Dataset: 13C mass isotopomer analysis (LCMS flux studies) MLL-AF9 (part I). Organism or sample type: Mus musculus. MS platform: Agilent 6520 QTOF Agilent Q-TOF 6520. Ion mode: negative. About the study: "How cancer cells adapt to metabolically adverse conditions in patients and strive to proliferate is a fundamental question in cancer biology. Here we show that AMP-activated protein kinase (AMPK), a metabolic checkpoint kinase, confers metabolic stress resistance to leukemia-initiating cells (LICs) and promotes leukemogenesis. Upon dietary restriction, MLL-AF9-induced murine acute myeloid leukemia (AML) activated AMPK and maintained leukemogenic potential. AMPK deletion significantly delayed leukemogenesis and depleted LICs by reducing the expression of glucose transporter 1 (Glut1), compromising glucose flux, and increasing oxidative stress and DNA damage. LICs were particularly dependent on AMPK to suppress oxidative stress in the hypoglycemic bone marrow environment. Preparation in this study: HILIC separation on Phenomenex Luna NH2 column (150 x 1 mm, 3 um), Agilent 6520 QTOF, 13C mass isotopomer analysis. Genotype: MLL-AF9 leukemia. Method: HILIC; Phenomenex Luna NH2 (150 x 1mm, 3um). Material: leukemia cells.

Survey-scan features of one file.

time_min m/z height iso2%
2.74 638.213 1.8e3 -
2.76 765.474 5.3e3 -
2.76 383.141 5.2e3 40
2.76 526.291 4.5e3 -
2.76 649.391 3.3e3 -
2.76 528.307 2.6e3 -
2.78 558.238 2.0e3 -
2.78 735.500 1.6e3 -
2.78 472.346 1.3e3 -
2.78 239.070 1.3e3 -
2.79 488.313 5.8e3 -
2.79 787.521 3.1e3 -
2.79 761.507 2.8e3 -
2.79 788.506 2.6e3 -
2.79 197.027 1.9e3 -
2.79 715.460 1.4e3 -
2.79 809.328 1.2e3 -
2.81 520.255 3.1e3 -
2.81 303.230 2.9e3 -
2.81 251.131 2.1e3 -
2.83 536.248 3.5e3 -
2.83 406.260 3.2e3 -
2.83 789.523 2.9e3 -
2.84 703.460 5.9e3 -
2.84 748.459 5.6e3 -
2.84 899.588 3.4e3 -
2.84 805.501 3.0e3 -
2.84 741.472 2.8e3 -
2.84 790.504 2.1e3 -
2.84 795.306 2.1e3 -
2.84 755.502 1.8e3 -
2.84 532.275 1.3e3 -
2.86 915.583 5.0e3 -
2.86 390.268 4.6e3 -
2.86 506.324 3.7e3 -
2.86 504.307 3.6e3 -
2.86 239.236 2.1e3 -
2.86 913.567 1.5e3 -
2.86 511.233 1.5e3 -
2.86 751.526 1.5e3 -
2.86 590.449 1.2e3 -
2.88 760.515 4.9e3 -
2.88 943.614 4.2e3 -
2.88 778.477 3.3e3 -
2.88 337.185 3.1e3 -
2.88 806.520 2.6e3 -
2.88 939.580 2.4e3 -
2.88 435.316 1.5e3 -
2.88 355.112 1.4e3 -
2.88 981.590 1.2e3 -
2.89 730.482 5.7e3 -
2.89 768.504 5.4e3 -
2.89 901.603 4.7e3 38
2.89 959.612 4.4e3 -
2.89 140.012 3.5e3 -
2.89 237.115 1.8e3 -
2.89 957.594 1.7e3 -
2.89 388.252 1.7e3 -
2.89 422.269 1.5e3 -
2.91 510.230 5.6e3 -
2.91 869.533 4.6e3 27
2.91 604.460 4.3e3 -
2.91 244.065 2.6e3 -
2.91 931.589 2.6e3 -
2.91 905.568 2.2e3 -
2.91 275.167 1.8e3 -
2.91 516.338 1.8e3 -
2.91 249.975 1.3e3 -
2.93 691.454 5.9e3 14
2.93 323.168 4.5e3 -
2.93 490.330 3.9e3 -
2.93 955.572 1.7e3 -
2.93 474.376 1.7e3 -
2.93 362.236 1.3e3 -
2.94 762.490 4.6e3 -
2.94 345.090 1.7e3 -
2.94 534.350 1.6e3 -
2.94 891.578 1.6e3 -
2.96 522.275 3.7e3 -
2.96 512.229 2.7e3 -
2.96 223.099 2.7e3 -
2.96 283.136 2.5e3 -
2.96 508.335 2.0e3 -
2.96 605.459 2.0e3 -
2.96 258.061 1.9e3 -
2.96 983.606 1.6e3 -
2.96 781.519 1.5e3 -
2.96 574.450 1.2e3 -
2.98 483.320 4.5e3 -
2.98 309.154 4.3e3 -
2.98 554.239 3.3e3 -
2.98 735.493 2.2e3 -
2.98 705.488 1.6e3 -
2.98 468.324 1.3e3 -
2.98 713.188 1.3e3 -
2.99 424.247 3.9e3 -
2.99 761.513 3.4e3 -
2.99 524.279 2.2e3 -
2.99 788.518 1.5e3 -
2.99 498.257 1.3e3 -
3.01 677.544 1.7e3 -
3.01 269.055 1.4e3 -
3.03 738.475 5.0e3 15
3.03 618.477 4.3e3 -
3.03 811.545 2.5e3 -
3.03 752.535 1.6e3 -
3.03 751.533 1.5e3 -
3.03 211.080 1.4e3 -
3.04 731.495 5.8e3 -
3.04 249.151 3.7e3 -
3.04 686.467 1.6e3 -
3.04 245.048 1.4e3 -
3.06 368.258 3.6e3 -
3.06 564.347 2.8e3 -
3.06 404.238 1.8e3 -
3.06 877.479 1.6e3 -
3.06 168.987 1.6e3 -
3.06 837.560 1.5e3 -
3.06 210.085 1.3e3 -
3.06 516.152 1.2e3 -
3.08 845.532 5.6e3 -
3.08 535.340 5.6e3 39
3.08 763.502 4.1e3 -
3.08 499.362 3.5e3 -
3.08 710.466 3.2e3 -
3.08 563.372 1.5e3 -
3.09 370.277 4.5e3 -
3.09 659.574 3.5e3 -
3.09 358.243 3.0e3 -
3.09 521.324 2.4e3 -
3.09 706.505 1.7e3 -
3.09 765.497 1.4e3 -
3.11 406.251 3.3e3 -
3.11 757.507 3.1e3 -
3.11 331.263 2.8e3 -
3.11 518.358 2.4e3 -
3.11 408.249 1.5e3 -
3.11 372.264 1.3e3 -
3.13 737.484 5.3e3 -
3.13 492.343 4.7e3 -
3.13 195.067 3.8e3 -
3.13 846.595 3.4e3 -
3.13 342.246 3.0e3 -
3.13 783.528 2.5e3 -
3.13 371.282 2.3e3 -
3.13 808.539 2.0e3 -
3.13 378.230 1.9e3 -
3.13 754.508 1.9e3 -
3.13 330.264 1.8e3 -
3.13 507.315 1.8e3 -
3.13 295.139 1.6e3 -
3.13 807.533 1.5e3 -
3.13 724.480 1.5e3 -
3.13 679.540 1.3e3 -
3.14 389.297 2.7e3 -
3.14 335.294 2.6e3 -
3.14 443.313 1.9e3 -
3.14 343.250 1.6e3 -
3.14 321.076 1.4e3 -
3.14 379.317 1.4e3 -
3.14 471.327 1.3e3 -
3.16 327.284 4.2e3 -
3.16 756.518 2.4e3 -
3.16 733.539 2.0e3 -
3.16 711.495 1.7e3 -
3.16 588.464 1.2e3 -
3.18 381.343 2.9e3 -
3.18 416.283 2.9e3 -
3.18 466.161 2.6e3 -
3.18 171.101 1.7e3 -
3.18 806.533 1.5e3 -
3.18 442.299 1.2e3 -
3.19 353.311 3.5e3 -
3.19 339.205 2.5e3 -
3.19 479.287 2.3e3 -
3.19 380.251 2.2e3 -
3.19 397.304 2.2e3 -
3.19 367.354 2.2e3 -
3.19 409.366 1.9e3 -
3.19 544.375 1.7e3 -
3.19 494.315 1.5e3 -
3.19 382.346 1.3e3 -
3.19 471.333 1.3e3 -
3.19 444.316 1.3e3 -
3.19 703.528 1.3e3 -
3.21 297.276 4.8e3 -
3.21 493.319 2.8e3 -
3.21 409.270 2.7e3 -
3.21 407.350 2.6e3 -
3.21 317.223 2.0e3 -
3.21 457.316 2.0e3 -
3.21 419.321 1.8e3 -
3.21 435.289 1.3e3 -
3.21 445.336 1.3e3 -
3.23 337.309 4.7e3 -
3.23 600.233 3.8e3 -
3.23 687.414 1.9e3 -
3.23 295.261 1.9e3 -
3.23 341.216 1.5e3 -
3.23 345.251 1.3e3 -
